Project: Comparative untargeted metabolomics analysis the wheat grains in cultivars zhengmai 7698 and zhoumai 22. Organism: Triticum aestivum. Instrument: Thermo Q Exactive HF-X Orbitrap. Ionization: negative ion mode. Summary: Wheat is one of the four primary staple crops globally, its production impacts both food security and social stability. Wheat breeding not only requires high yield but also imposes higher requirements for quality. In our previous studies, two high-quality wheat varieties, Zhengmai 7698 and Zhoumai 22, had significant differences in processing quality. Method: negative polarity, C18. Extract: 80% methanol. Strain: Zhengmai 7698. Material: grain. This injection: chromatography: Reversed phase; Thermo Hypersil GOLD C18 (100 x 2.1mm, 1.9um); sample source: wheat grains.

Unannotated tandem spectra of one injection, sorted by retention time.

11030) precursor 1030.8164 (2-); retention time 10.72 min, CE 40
1362.1084|10%
727.6773|9%
726.9645|10%
406.6077|10%
300.9959|38%
215.0330|100%
160.6425|9%

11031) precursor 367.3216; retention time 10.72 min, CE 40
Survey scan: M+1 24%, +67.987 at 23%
367.3198|100%
349.3151|10%
347.0023|5%
307.3062|5%
300.9957|9%
217.9063|29%
170.9885|5%
94.9249|5%

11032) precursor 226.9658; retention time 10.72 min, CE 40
210.9762|9%
207.0086|7%
206.9896|8%
194.9953|3%
178.9935|8%
162.9997|8%
158.9778|100%
142.9936|12%
140.9967|3%
139.0000|4%
130.9826|81%
114.9875|15%
102.9888|10%
92.9952|5%
86.9930|8%
70.9982|3%

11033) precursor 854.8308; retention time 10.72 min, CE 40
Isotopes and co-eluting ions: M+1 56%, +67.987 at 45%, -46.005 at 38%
709.8629|30%
580.5007|34%
301.0075|100%
300.9482|54%
124.9320|24%
120.0117|26%
103.0018|24%

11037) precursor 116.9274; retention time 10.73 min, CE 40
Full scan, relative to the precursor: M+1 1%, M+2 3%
116.9286|100%
99.9254|32%
64.9505|15%

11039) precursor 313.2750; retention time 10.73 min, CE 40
313.2750|100%
300.9797|5%
299.0359|2%
297.0498|2%
267.2696|49%
267.2394|2%
265.2570|3%
264.9887|3%
252.9911|2%
213.8350|4%
213.8091|23%
190.8108|2%
176.9617|2%
144.9894|2%
140.9958|2%
93.0010|4%
91.0209|69%
74.9896|18%

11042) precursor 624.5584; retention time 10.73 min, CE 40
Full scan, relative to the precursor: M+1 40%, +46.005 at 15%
624.5571|100%
578.5963|9%
327.2940|16%
300.9951|60%
281.2898|27%
230.0128|8%
221.2822|9%
155.9511|8%
69.9084|8%

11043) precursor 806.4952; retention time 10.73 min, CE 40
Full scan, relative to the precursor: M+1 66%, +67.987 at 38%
710.9252|63%
301.0135|90%
300.9704|100%
279.2358|57%
219.8138|34%
122.8485|25%
86.8950|26%

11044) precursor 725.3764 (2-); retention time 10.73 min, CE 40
1314.4683|11%
698.5247|9%
520.9147|11%
384.9348|23%
317.3569|9%
316.9477|46%
301.0100|19%
300.9646|18%
248.9603|23%
221.6572|16%
221.6367|22%
184.7767|8%
180.9921|8%
180.9730|20%
149.2540|9%
135.2579|9%
114.1728|8%
112.9844|100%

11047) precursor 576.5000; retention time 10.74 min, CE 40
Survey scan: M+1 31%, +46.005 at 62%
561.3968|39%
334.2798|52%
322.2801|36%
320.2632|37%
301.0180|22%
300.9765|87%
279.2364|44%
265.2203|38%
177.0207|16%
133.0289|100%
109.0408|17%
105.0342|21%
103.1308|20%
81.9334|15%
73.0286|15%

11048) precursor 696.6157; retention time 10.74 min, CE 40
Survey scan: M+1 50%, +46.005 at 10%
696.6193|55%
653.1354|11%
610.4272|12%
428.6808|11%
388.8121|9%
372.2796|24%
306.2491|9%
300.9948|33%
284.0254|11%
268.2547|9%
224.9326|9%
215.1048|100%

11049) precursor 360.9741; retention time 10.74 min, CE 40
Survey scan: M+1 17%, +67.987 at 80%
340.9885|13%
300.9828|42%
293.1829|21%
225.0018|12%
157.0113|98%
112.9856|20%
89.0233|100%
76.0430|8%

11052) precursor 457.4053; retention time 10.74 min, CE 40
429.3464|16%
300.9889|28%
224.1813|6%
213.8865|100%
115.9197|69%
100.9335|17%

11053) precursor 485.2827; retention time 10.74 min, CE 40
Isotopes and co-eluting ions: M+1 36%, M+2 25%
485.2834|100%
349.2436|20%
300.9875|70%
281.8385|6%
281.2531|17%
280.9229|9%
265.0378|6%
215.2134|6%
158.9607|7%
112.9861|19%
66.0290|7%
64.9657|6%

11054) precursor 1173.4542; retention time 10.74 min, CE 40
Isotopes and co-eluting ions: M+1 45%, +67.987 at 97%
1128.5802|28%
871.1048|30%
710.0212|56%
709.8992|35%
366.2072|30%
301.0132|100%
300.9692|96%
248.0760|28%
128.9614|32%

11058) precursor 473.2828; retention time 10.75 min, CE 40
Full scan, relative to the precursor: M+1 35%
473.2824|100%
463.9843|1%
457.2520|6%
337.2378|1%
301.0055|3%
267.1152|3%
205.1593|14%

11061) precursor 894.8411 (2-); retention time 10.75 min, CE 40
1011.1393|15%
771.1064|12%
710.6052|22%
672.3460|11%
300.9961|100%

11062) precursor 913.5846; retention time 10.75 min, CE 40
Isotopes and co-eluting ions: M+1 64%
711.3584|24%
322.9575|18%
301.0160|42%
300.9736|64%
277.1841|26%
257.1562|100%
163.9070|16%

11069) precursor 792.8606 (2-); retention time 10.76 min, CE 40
1480.4421|7%
1103.0789|8%
938.0753|6%
787.7652|6%
448.2654|6%
406.2393|8%
384.9360|12%
372.7461|6%
300.9862|34%
280.2372|63%
279.2327|100%
248.9594|10%
213.3553|67%
213.3292|61%
208.4575|6%
163.3627|6%
113.0227|14%
112.9844|45%

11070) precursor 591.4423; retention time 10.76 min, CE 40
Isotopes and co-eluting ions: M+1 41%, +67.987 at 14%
591.4427|100%
576.4188|22%
318.9518|2%
301.0098|2%
300.9707|2%
250.9660|2%
248.9597|4%
215.2653|6%
182.9771|1%
180.9726|2%
177.0188|5%
175.0397|2%
160.0159|3%
134.0368|2%
133.0285|33%
114.9892|3%
112.9845|13%
105.0335|5%

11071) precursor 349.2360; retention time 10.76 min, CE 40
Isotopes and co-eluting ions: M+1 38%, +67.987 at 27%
349.2357|65%
300.9870|27%
288.9932|8%
281.2487|100%
274.8520|3%
220.0777|4%
196.7855|4%
159.0910|3%
158.1775|3%
153.0530|3%
104.8813|4%
64.9582|4%

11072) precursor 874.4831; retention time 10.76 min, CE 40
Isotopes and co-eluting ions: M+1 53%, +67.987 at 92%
649.9199|11%
300.9743|31%
213.5979|100%
213.5716|55%
195.7803|10%
142.4765|10%
62.4482|18%

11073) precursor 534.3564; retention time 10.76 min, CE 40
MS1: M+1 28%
534.3568|68%
506.7282|4%
398.9731|7%
309.2804|100%
300.9964|25%
262.9975|7%
244.9868|4%
224.0721|7%
89.9097|3%
78.9585|15%

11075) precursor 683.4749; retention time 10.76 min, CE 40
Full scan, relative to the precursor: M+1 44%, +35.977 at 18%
300.9805|100%
217.7811|19%
79.0730|15%
64.9729|14%
57.0094|16%

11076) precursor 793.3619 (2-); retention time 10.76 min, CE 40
861.8463|7%
384.9335|12%
382.1631|7%
316.9453|13%
301.0076|12%
300.9682|12%
280.2361|12%
279.2324|15%
248.9606|14%
213.9955|100%
112.9847|33%

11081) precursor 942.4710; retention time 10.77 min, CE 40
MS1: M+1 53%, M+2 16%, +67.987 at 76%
712.1793|22%
524.9087|9%
463.8147|10%
362.3487|8%
300.9903|100%
279.2360|12%
123.1520|8%
114.0783|8%
105.8820|8%

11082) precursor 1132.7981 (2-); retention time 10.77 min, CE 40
1042.0093|17%
1039.1946|17%
711.0543|27%
710.9299|36%
469.7292|17%
301.0164|63%
300.9725|100%
280.1481|17%
214.9249|17%
214.0409|16%
161.6827|15%

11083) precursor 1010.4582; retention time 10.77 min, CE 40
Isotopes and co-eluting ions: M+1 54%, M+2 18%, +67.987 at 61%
885.8766|25%
710.1382|48%
408.2332|27%
379.2005|23%
373.8823|23%
301.0132|100%
300.9691|98%
244.7896|23%
221.8454|23%

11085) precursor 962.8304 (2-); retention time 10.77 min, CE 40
819.9335|11%
756.3019|10%
729.0233|11%
713.6111|26%
713.4805|19%
337.4898|9%
301.0014|100%
300.9601|18%
224.3611|10%
223.4999|11%
181.9548|10%

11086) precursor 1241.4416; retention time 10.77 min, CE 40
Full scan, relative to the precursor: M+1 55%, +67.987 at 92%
758.6136|15%
714.7182|24%
714.5656|41%
471.0408|12%
366.2287|13%
356.7533|13%
301.0167|48%
300.9731|100%
263.2300|11%
241.0745|11%
128.9381|14%

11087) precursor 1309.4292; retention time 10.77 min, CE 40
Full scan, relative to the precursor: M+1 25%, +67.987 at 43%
710.4001|31%
604.9792|15%
396.7746|18%
328.3900|15%
300.9886|100%
282.7419|15%
98.0341|15%

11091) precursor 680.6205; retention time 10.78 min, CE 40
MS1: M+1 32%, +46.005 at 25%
680.6211|100%
381.3416|17%
335.3368|31%
300.9930|49%
209.7889|8%
72.0078|8%

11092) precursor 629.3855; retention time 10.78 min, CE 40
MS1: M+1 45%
397.2393|100%
374.3508|10%
300.9800|32%
231.8631|10%
206.1451|10%
180.1133|10%
165.0914|91%

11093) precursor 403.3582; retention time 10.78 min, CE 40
403.3591|100%
361.3492|4%
300.9964|16%
198.9309|2%
159.0500|2%
130.9425|6%
115.9199|5%
100.9326|2%
81.0332|2%

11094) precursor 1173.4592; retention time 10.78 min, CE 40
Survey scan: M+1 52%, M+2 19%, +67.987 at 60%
1040.8567|21%
820.8777|22%
710.9853|30%
506.3623|20%
440.4383|20%
300.9823|100%
118.8790|19%

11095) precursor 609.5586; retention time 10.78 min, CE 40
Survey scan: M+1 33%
431.2929|26%
301.0168|57%
300.9755|100%
152.9897|24%

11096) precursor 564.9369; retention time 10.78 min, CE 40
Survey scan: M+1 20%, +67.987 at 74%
504.3125|46%
367.3617|18%
301.0075|100%
300.9656|35%
292.9911|46%
279.2372|48%
203.2579|17%
157.0111|89%
112.9856|48%
89.0240|75%
78.9586|16%

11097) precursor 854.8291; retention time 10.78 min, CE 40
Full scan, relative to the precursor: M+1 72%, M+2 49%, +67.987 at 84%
309.8867|30%
301.0147|41%
300.9803|100%
217.1923|31%
114.1099|31%

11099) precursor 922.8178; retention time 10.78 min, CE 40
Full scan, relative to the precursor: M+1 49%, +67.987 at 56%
477.4296|22%
301.0014|100%
300.9407|27%
221.1345|22%
87.0763|20%
84.0897|20%

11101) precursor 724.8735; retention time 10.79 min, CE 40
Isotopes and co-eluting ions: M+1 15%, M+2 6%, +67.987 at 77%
710.5278|20%
710.4153|20%
316.9511|36%
300.9805|100%
248.9603|18%
180.9742|15%
159.0562|16%
112.9855|55%
101.9757|15%

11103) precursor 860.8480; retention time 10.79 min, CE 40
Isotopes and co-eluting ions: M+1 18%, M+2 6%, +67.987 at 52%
301.0015|25%
282.2007|7%
279.2360|24%
214.1756|100%
204.8921|6%
161.8397|7%
118.1172|6%
78.9585|21%

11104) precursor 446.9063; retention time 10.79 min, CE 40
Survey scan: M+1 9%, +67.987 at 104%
310.9343|7%
301.0029|17%
300.9620|3%
257.2097|2%
242.9434|43%
225.0093|3%
174.9554|100%
160.9789|3%
146.9604|43%
118.9663|3%
102.0807|2%
54.9480|2%

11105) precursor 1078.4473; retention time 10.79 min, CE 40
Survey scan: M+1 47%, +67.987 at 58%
738.5187|15%
710.5798|29%
485.6628|12%
300.9866|100%
134.9758|10%

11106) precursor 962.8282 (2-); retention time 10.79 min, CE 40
1308.4442|19%
710.3330|19%
710.2025|28%
449.6956|17%
335.9252|16%
300.9986|100%
256.5297|17%
237.2888|14%
138.6600|15%

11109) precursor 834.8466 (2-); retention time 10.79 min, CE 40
712.2308|4%
554.2805|8%
553.2772|4%
392.2289|4%
391.2263|7%
300.9844|13%
297.0370|7%
280.2363|62%
279.2329|85%
259.0226|8%
256.2363|58%
255.2329|100%
242.0155|14%
241.0116|68%
224.0035|4%
223.0011|21%
153.9971|3%
152.9949|44%

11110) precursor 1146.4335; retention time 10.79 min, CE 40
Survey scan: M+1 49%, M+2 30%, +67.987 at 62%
777.2785|22%
712.3380|29%
712.1356|21%
517.6105|20%
301.0384|22%
300.9872|100%
279.2358|29%
153.0582|20%
114.0456|20%
97.0558|18%

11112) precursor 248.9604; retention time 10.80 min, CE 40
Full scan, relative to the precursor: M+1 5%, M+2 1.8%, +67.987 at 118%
180.9725|3%
112.9845|100%

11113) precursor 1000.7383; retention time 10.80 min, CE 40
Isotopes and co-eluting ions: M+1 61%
1000.7372|65%
720.5046|2%
710.0773|3%
392.2741|2%
301.0042|14%
300.9623|4%
284.0058|2%
279.2685|3%
279.2329|100%
279.1969|4%
152.9954|6%
96.9686|2%
78.9579|16%

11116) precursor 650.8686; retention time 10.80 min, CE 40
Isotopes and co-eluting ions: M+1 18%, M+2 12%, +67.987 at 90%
459.4329|10%
358.3235|11%
304.9555|10%
300.9904|100%
246.1203|9%
205.9576|10%
174.9562|17%
60.9858|8%

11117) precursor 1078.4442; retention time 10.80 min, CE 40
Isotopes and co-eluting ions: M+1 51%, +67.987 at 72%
300.9885|51%
279.2374|24%
215.2575|76%
215.2307|100%
195.1504|16%

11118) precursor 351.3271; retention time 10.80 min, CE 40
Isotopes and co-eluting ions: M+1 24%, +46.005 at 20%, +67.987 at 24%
351.3275|100%
300.9986|27%
205.9681|3%
190.8007|2%
92.9118|2%

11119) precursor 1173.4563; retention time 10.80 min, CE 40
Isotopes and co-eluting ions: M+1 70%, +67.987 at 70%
831.8170|18%
710.5618|32%
710.4271|35%
529.7330|17%
381.1023|20%
301.0160|47%
300.9739|100%
285.1349|16%
252.8091|17%
184.9950|16%

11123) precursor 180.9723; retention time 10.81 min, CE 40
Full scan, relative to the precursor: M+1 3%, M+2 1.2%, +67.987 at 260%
149.0085|4%
112.9845|100%
101.0240|1%
84.9904|1%
59.0131|1%

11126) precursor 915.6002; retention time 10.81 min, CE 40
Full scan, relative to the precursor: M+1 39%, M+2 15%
415.7922|10%
300.9972|44%
277.1845|20%
214.2265|47%
214.2002|100%
190.0746|10%
131.1584|10%

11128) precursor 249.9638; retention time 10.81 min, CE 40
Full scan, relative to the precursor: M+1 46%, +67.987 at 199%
208.9003|3%
202.8067|3%
181.9777|6%
158.9916|3%
113.9879|95%
112.9845|100%
89.1148|3%
85.9959|3%
67.0549|3%
62.9912|3%

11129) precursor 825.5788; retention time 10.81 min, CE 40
300.9800|99%
281.2524|50%
280.2413|29%
279.2336|100%
277.2197|37%
138.8920|17%
66.0987|16%

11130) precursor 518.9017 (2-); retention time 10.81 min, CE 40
607.6584|11%
418.7419|12%
314.9424|26%
300.9866|35%
216.2195|100%
189.8607|10%
184.6418|10%
182.8343|12%
178.9628|53%
178.9496|16%
177.7191|12%
125.0249|33%
112.9854|20%
110.9744|98%
104.8481|11%

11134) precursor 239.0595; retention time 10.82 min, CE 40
239.0622|3%
223.0281|100%
223.0048|4%
222.9926|3%
222.9633|1%
218.9894|1%
206.9986|2%
190.9942|1%
149.0087|3%
112.9856|2%
102.9557|30%
93.0010|2%
91.0209|7%
74.9896|6%

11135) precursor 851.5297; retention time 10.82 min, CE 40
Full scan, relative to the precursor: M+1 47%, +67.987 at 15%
710.9655|42%
301.0059|88%
281.2510|52%
271.2306|100%
241.0127|36%
96.9686|21%
85.0499|24%
78.9585|60%

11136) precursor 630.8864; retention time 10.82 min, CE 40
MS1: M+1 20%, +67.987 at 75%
534.8114|14%
398.2435|22%
312.9351|14%
301.0019|100%
300.9607|30%
165.0929|36%
122.8775|12%
